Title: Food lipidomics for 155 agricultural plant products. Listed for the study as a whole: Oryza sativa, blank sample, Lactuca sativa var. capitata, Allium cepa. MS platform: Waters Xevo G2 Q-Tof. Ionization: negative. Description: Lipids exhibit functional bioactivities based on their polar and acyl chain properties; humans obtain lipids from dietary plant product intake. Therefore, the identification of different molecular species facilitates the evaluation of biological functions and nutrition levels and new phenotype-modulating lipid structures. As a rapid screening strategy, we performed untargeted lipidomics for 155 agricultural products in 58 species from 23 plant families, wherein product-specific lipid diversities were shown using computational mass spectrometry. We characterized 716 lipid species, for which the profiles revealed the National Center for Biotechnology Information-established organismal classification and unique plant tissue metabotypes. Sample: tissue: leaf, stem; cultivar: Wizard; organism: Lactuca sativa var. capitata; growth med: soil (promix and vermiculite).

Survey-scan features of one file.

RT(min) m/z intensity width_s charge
0.84 221.841 2.8e2 5 -
0.84 219.848 2.2e2 2 -
0.84 137.009 2.8e2 4 -
0.85 110.043 5.6e2 2 -
0.85 141.867 3.8e2 5 -
0.85 136.051 2.1e2 1 -
0.86 160.844 6.7e2 8 -
0.87 256.959 3.3e2 3 -
0.87 341.045 2.2e2 2 -
0.87 195.815 2.5e2 4 -
0.88 109.037 2.5e2 2 -
0.88 134.867 2.6e2 5 -
0.88 106.042 2.2e2 3 -
0.89 182.924 3.1e2 3 -
0.89 206.977 2.9e2 3 -
0.89 189.858 4.8e2 2 -
0.90 176.843 6.3e2 4 -
0.90 322.710 2.2e2 4 -
0.90 239.067 4.4e2 2 -
0.91 195.808 1.7e2 4 -
0.91 252.998 2.2e2 2 -
0.92 160.840 5.8e2 3 -
0.92 291.199 4.3e2 4 -
0.92 176.846 5.3e2 2 -
0.92 265.148 2.1e2 2 -
0.93 182.919 3.3e2 4 -
0.93 295.047 2.6e2 1 -
0.94 189.861 3.5e2 3 -
0.94 109.042 5.1e2 3 -
0.95 132.867 3.2e2 7 -
0.96 141.871 3.6e2 1 -
0.96 167.875 1.8e2 2 -
0.97 239.067 4.1e2 2 -
0.97 320.716 2.5e2 1 -
0.97 144.879 2.0e2 2 -
0.97 143.861 1.6e2 2 -
0.97 210.950 5.9e2 5 -
0.97 219.846 3.3e2 2 -
0.98 184.948 2.4e2 1 -
0.99 214.880 2.1e2 2 -
0.99 178.982 1.8e2 2 -
0.99 168.886 2.3e2 3 -
0.99 256.953 2.2e2 4 -
0.99 341.054 1.9e2 2 -
1.00 265.158 3.0e2 2 -
1.00 182.924 3.1e2 6 -
1.01 320.716 3.1e2 2 -
1.01 134.036 2.0e2 2 -
1.01 276.739 1.6e2 4 -
1.01 195.810 1.6e2 3 -
1.02 137.010 2.8e2 2 -
1.02 187.860 5.7e2 4 -
1.02 189.857 2.7e2 5 -
1.02 109.040 6.5e2 4 -
1.02 219.849 3.0e2 1 -
1.03 134.865 5.5e2 2 -
1.03 271.008 2.0e2 2 -
1.04 206.974 3.8e2 2 -
1.04 144.880 2.8e2 1 -
1.04 168.888 1.9e2 3 -
1.06 142.884 2.4e2 2 -
1.06 102.950 1.9e2 3 -
1.06 136.051 1.7e2 2 -
1.07 134.867 3.3e2 2 -
1.07 341.047 2.6e2 2 -
1.08 219.846 3.7e2 1 -
1.08 295.045 1.6e2 1 -
1.09 210.950 4.2e2 3 -
1.09 132.868 3.5e2 5 -
1.09 184.955 1.7e2 3 -
1.09 252.999 1.6e2 5 -
1.10 180.840 5.1e2 6 -
1.10 322.714 3.9e2 1 -
1.10 134.864 3.6e2 4 -
1.10 123.059 2.0e2 2 -
1.11 299.005 2.0e2 2 -
1.11 144.882 1.7e2 6 -
1.12 180.924 4.3e2 5 -
1.12 143.864 3.5e2 7 -
1.13 189.859 4.5e2 2 -
1.13 109.042 6.5e2 4 -
1.13 143.868 3.3e2 2 -
1.14 142.880 1.8e2 1 -
1.15 164.838 1.6e2 4 -
1.15 182.922 4.4e2 4 -
1.15 141.873 2.6e2 2 -
1.15 197.811 2.1e2 2 -
1.17 293.213 2.4e2 4 -
1.18 197.803 1.9e2 2 -
1.18 180.838 5.3e2 3 -
1.18 187.866 3.6e2 3 -
1.19 162.841 4.5e2 5 -
1.20 136.862 3.3e2 2 -
1.20 206.978 1.9e2 3 -
1.20 221.843 2.5e2 3 -
1.20 144.882 2.9e2 1 -
1.21 160.842 5.2e2 7 -
1.21 320.718 3.6e2 2 -
1.21 219.848 3.4e2 3 -
1.22 675.360 6.1e2 2 1
1.22 134.036 1.9e2 2 -
1.22 132.868 3.7e2 1 -
1.23 137.008 2.9e2 2 -
1.24 180.923 5.5e2 1 -
1.24 162.838 4.7e2 4 -
1.24 252.994 3.4e2 1 -
1.24 322.722 2.8e2 1 -
1.25 109.037 4.2e2 2 -
1.25 197.809 3.1e2 3 -
1.25 123.058 1.9e2 1 -
1.25 168.889 2.8e2 3 -
1.26 210.951 4.4e2 5 -
1.26 182.922 2.6e2 3 -
1.26 164.838 2.0e2 2 -
1.28 322.715 2.2e2 3 -
1.28 252.995 2.1e2 1 -
1.28 106.041 2.0e2 2 -
1.28 676.350 1.6e2 2 -
1.28 219.837 1.9e2 2 -
1.28 164.833 1.8e2 2 -
1.29 675.353 5.6e2 5 -
1.29 178.978 2.0e2 2 -
1.30 738.357 2.5e2 2 -
1.30 723.372 2.1e2 2 -
1.30 221.841 2.0e2 3 -
1.30 214.880 1.8e2 2 -
1.30 322.712 3.1e2 6 -
1.31 109.042 5.7e2 6 -
1.31 109.038 6.1e2 2 -
1.31 189.856 3.4e2 2 -
1.32 141.869 5.6e2 3 -
1.32 143.865 2.7e2 3 -
1.32 711.341 2.1e2 3 -
1.33 162.838 6.0e2 3 -
1.33 722.373 4.4e2 4 -
1.33 182.924 2.6e2 4 -
1.33 142.886 1.9e2 1 -
1.34 106.041 1.8e2 2 -
1.34 676.371 2.3e2 3 -
1.35 164.834 2.4e2 1 -
1.35 174.957 2.0e2 3 -
1.35 221.839 1.6e2 3 -
1.36 219.849 3.4e2 1 -
1.36 134.866 2.5e2 1 -
1.37 189.857 5.2e2 3 -
1.37 723.357 1.9e2 2 -
1.37 675.360 4.5e2 1 -
1.37 142.883 1.8e2 1 -
1.38 132.868 4.0e2 3 -
1.38 144.883 1.9e2 4 -
1.38 134.863 2.2e2 2 -
1.39 106.039 1.9e2 3 -
1.39 695.458 2.0e2 2 -
1.40 160.846 4.5e2 3 -
1.40 109.039 4.5e2 2 -
1.40 199.803 2.4e2 3 -
1.40 189.862 4.5e2 2 -
1.40 144.885 2.8e2 1 -
1.42 219.847 4.0e2 3 -
1.42 164.837 2.9e2 1 -
1.42 257.818 1.7e2 3 -
1.43 320.717 2.4e2 4 -
1.43 206.978 1.9e2 3 -
1.44 130.040 2.3e2 1 -
1.44 134.866 2.9e2 4 -
1.44 671.465 1.7e2 3 -
1.44 142.881 1.9e2 3 -
1.45 214.881 3.0e2 2 -
1.45 189.865 1.6e2 2 -
1.45 160.842 6.2e2 2 -
1.45 257.178 5.2e2 3 -
1.45 293.178 3.3e2 2 -
1.45 144.882 1.8e2 1 -
1.46 197.804 3.0e2 3 -
1.46 195.810 3.8e2 3 -
1.47 162.843 5.0e2 2 -
1.47 295.226 3.4e2 1 -
1.47 106.042 2.0e2 4 -
1.47 219.846 3.1e2 3 -
1.47 142.877 1.7e2 2 -
1.47 174.956 1.5e2 3 -
1.48 189.861 3.3e2 2 -
1.48 180.925 4.3e2 3 -
1.48 141.868 4.3e2 3 -
1.48 481.254 3.2e2 3 -
1.49 137.008 2.2e2 3 -
1.49 322.713 2.1e2 2 -
1.50 277.216 3.7e2 3 -
1.50 195.813 2.6e2 2 -
1.50 613.240 2.0e2 4 -
1.50 142.884 1.6e2 2 -
1.51 219.849 3.8e2 2 -
1.51 206.980 1.7e2 3 -
1.51 341.051 1.7e2 3 -
1.52 514.308 5.5e2 4 -
1.52 551.281 4.1e2 2 -
1.52 671.470 2.9e2 4 -
1.52 189.855 2.8e2 5 -
1.52 180.839 6.4e2 2 -
1.52 206.971 1.9e2 2 -
